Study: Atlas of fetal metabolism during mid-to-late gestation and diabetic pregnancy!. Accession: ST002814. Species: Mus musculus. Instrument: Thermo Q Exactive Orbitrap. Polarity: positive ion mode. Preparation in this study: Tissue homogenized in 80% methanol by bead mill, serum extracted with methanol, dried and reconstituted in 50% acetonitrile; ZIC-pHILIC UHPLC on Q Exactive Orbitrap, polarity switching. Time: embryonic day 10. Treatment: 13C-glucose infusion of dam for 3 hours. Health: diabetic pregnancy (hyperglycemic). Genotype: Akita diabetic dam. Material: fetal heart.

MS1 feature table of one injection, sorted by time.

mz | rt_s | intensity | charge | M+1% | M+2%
234.923 | 1029 | 1.1e4 | - | - | -
312.900 | 1029 | 8.0e3 | - | - | -
220.897 | 1029 | 6.8e3 | - | - | -
278.912 | 1029 | 6.6e3 | - | - | -
242.878 | 1029 | 6.0e3 | - | - | -
202.886 | 1029 | 5.6e3 | - | - | -
356.015 | 1029 | 5.1e3 | - | - | -
454.813 | 1029 | 4.8e3 | - | - | -
290.918 | 1029 | 4.7e3 | - | - | -
212.941 | 1029 | 4.6e3 | - | - | -
296.885 | 1029 | 4.5e3 | - | - | -
209.069 | 1032 | 3.0e4 | - | - | -
212.013 | 1032 | 1.9e4 | - | - | -
219.930 | 1032 | 1.6e4 | - | - | -
378.874 | 1032 | 1.1e4 | - | - | -
356.890 | 1032 | 9.9e3 | - | - | -
289.934 | 1032 | 9.1e3 | - | - | -
152.924 | 1032 | 5.6e3 | - | - | -
282.889 | 1032 | 4.1e3 | - | - | -
212.091 | 1036 | 4.9e4 | - | - | -
434.868 | 1036 | 6.2e3 | - | - | -
390.878 | 1036 | 5.8e3 | - | - | -
374.854 | 1036 | 5.8e3 | - | - | -
358.918 | 1036 | 5.6e3 | - | - | -
367.911 | 1036 | 4.0e3 | - | - | -
180.964 | 1039 | 9.5e3 | - | - | -
292.908 | 1043 | 1.1e4 | - | - | -
250.933 | 1043 | 9.0e3 | - | - | -
226.904 | 1043 | 5.7e3 | - | - | -
380.900 | 1043 | 5.3e3 | - | - | -
362.023 | 1043 | 4.7e3 | - | - | -
298.922 | 1043 | 4.6e3 | - | - | -
440.837 | 1043 | 4.5e3 | - | - | -
358.879 | 1043 | 4.2e3 | - | - | -
264.934 | 1043 | 4.0e3 | - | - | -
184.073 | 1043 | 3.9e3 | - | - | -
202.922 | 1047 | 8.3e4 | - | - | -
186.944 | 1047 | 5.7e4 | - | - | -
140.972 | 1047 | 4.2e4 | - | - | -
234.918 | 1047 | 3.1e4 | - | - | -
